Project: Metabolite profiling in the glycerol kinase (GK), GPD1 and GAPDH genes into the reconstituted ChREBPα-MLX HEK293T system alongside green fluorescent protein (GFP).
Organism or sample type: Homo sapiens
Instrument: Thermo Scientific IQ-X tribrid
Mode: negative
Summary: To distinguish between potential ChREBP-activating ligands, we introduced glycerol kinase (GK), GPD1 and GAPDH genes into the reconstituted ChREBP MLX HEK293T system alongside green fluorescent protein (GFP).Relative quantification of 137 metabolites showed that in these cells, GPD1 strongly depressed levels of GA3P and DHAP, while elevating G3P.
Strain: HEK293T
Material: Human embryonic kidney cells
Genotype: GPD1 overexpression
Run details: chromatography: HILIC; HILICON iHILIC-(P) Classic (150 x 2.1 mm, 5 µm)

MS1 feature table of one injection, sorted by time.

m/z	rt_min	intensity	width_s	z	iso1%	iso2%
279.053	6.31	1.0e5	6	-	-	-
228.099	6.31	9.4e4	6	-	-	-
72.943	6.31	6.1e4	21	-	-	-
70.946	6.31	4.4e4	12	-	-	-
87.973	6.31	4.2e4	14	-	-	-
217.091	6.31	4.1e4	9	-	-	-
89.970	6.31	3.4e4	14	-	-	-
302.136	6.31	3.3e4	13	-	-	-
288.909	6.31	3.0e4	14	-	-	-
278.056	6.31	2.7e4	6	-	-	-
161.057	6.31	2.6e4	10	-	-	-
165.837	6.31	2.2e4	8	-	-	-
161.026	6.31	1.5e4	6	-	-	-
323.125	6.31	1.4e4	6	-	-	-
386.114	6.34	1.6e5	6	1	13	-
306.076	6.34	1.3e5	8	1	12	-
239.004	6.34	8.6e4	9	-	-	-
232.094	6.34	5.2e4	11	-	-	-
291.066	6.34	4.6e4	15	-	-	-
238.007	6.34	2.4e4	8	-	-	-
123.949	6.34	2.4e4	14	-	-	-
316.981	6.34	1.5e4	8	-	-	-
242.115	6.36	2.7e4	8	-	-	-
307.115	6.36	2.2e4	15	-	-	-
376.082	6.39	6.6e4	11	1	15	-
283.068	6.39	4.9e4	8	-	-	-
345.087	6.39	3.4e4	8	-	-	-
784.149	6.41	1.3e5	8	1	33	-
201.088	6.41	3.6e4	12	-	-	-
198.954	6.41	3.6e4	11	-	-	-
162.041	6.41	3.0e4	6	-	-	-
455.097	6.41	2.6e4	8	-	-	-
252.941	6.41	1.3e4	9	-	-	-
359.103	6.44	1.5e5	8	-	-	-
159.041	6.44	9.9e4	9	-	-	-
141.031	6.44	2.9e4	9	-	-	-
125.946	6.44	2.2e4	14	-	-	-
312.908	6.44	1.4e4	6	-	-	-
241.094	6.44	1.3e4	6	-	-	-
342.119	6.47	1.5e5	6	1	15	-
175.072	6.47	9.6e4	8	-	-	-
290.088	6.47	8.5e4	8	-	-	-
181.029	6.47	6.1e4	8	-	-	-
172.958	6.47	4.4e4	19	-	-	-
220.083	6.47	3.5e4	5	-	-	-
202.072	6.47	2.7e4	11	-	-	-
75.009	6.49	2.4e5	6	-	-	-
253.999	6.49	2.2e5	6	-	-	-
187.109	6.49	2.2e5	6	-	-	-
360.087	6.49	2.0e5	6	-	-	-
74.025	6.49	1.7e5	6	-	-	-
131.035	6.49	1.6e5	6	-	-	-
78.959	6.49	1.6e5	6	-	-	-
178.051	6.49	1.4e5	7	-	-	-
282.109	6.49	1.4e5	7	-	-	-
171.006	6.49	1.4e5	8	-	-	-
201.077	6.49	1.3e5	6	-	-	-
218.040	6.49	1.2e5	6	-	-	-
144.067	6.49	1.2e5	6	-	-	-
129.019	6.49	1.2e5	13	-	-	-
187.061	6.49	1.1e5	6	-	-	-
188.068	6.49	1.0e5	7	-	-	-
255.996	6.49	8.2e4	6	-	-	-
237.124	6.49	8.1e4	6	-	-	-
202.083	6.49	7.5e4	6	-	-	-
145.051	6.49	7.3e4	6	-	-	-
73.029	6.49	7.0e4	13	-	-	-
288.120	6.49	7.0e4	4	-	-	-
83.014	6.49	6.9e4	4	-	-	-
128.031	6.49	6.8e4	7	-	-	-
84.045	6.49	6.5e4	6	-	-	-
275.071	6.49	6.4e4	6	-	-	-
103.999	6.49	6.4e4	6	-	-	-
171.041	6.49	6.4e4	6	-	-	-
213.088	6.49	6.2e4	6	-	-	-
289.070	6.49	6.0e4	7	-	-	-
215.056	6.49	5.9e4	7	-	-	-
238.025	6.49	5.8e4	4	-	-	-
100.040	6.49	5.7e4	18	-	-	-
128.072	6.49	5.6e4	6	-	-	-
71.014	6.49	5.5e4	7	-	-	-
157.025	6.49	5.5e4	6	-	-	-
332.092	6.49	5.2e4	6	-	-	-
287.034	6.49	4.6e4	4	-	-	-
247.082	6.49	4.5e4	6	-	-	-
84.009	6.49	4.5e4	7	-	-	-
362.103	6.49	4.4e4	11	-	-	-
277.086	6.49	4.3e4	6	-	-	-
199.061	6.49	4.2e4	4	-	-	-
170.082	6.49	4.2e4	6	-	-	-
186.113	6.49	4.0e4	6	-	-	-
171.066	6.49	3.8e4	7	-	-	-
696.294	6.49	3.8e4	6	-	-	-
113.036	6.49	3.7e4	9	-	-	-
359.092	6.49	3.7e4	5	-	-	-
123.056	6.49	3.7e4	7	-	-	-
250.039	6.49	3.5e4	5	-	-	-
229.072	6.49	3.4e4	6	-	-	-
207.068	6.49	3.4e4	15	-	-	-
109.041	6.49	3.3e4	7	-	-	-
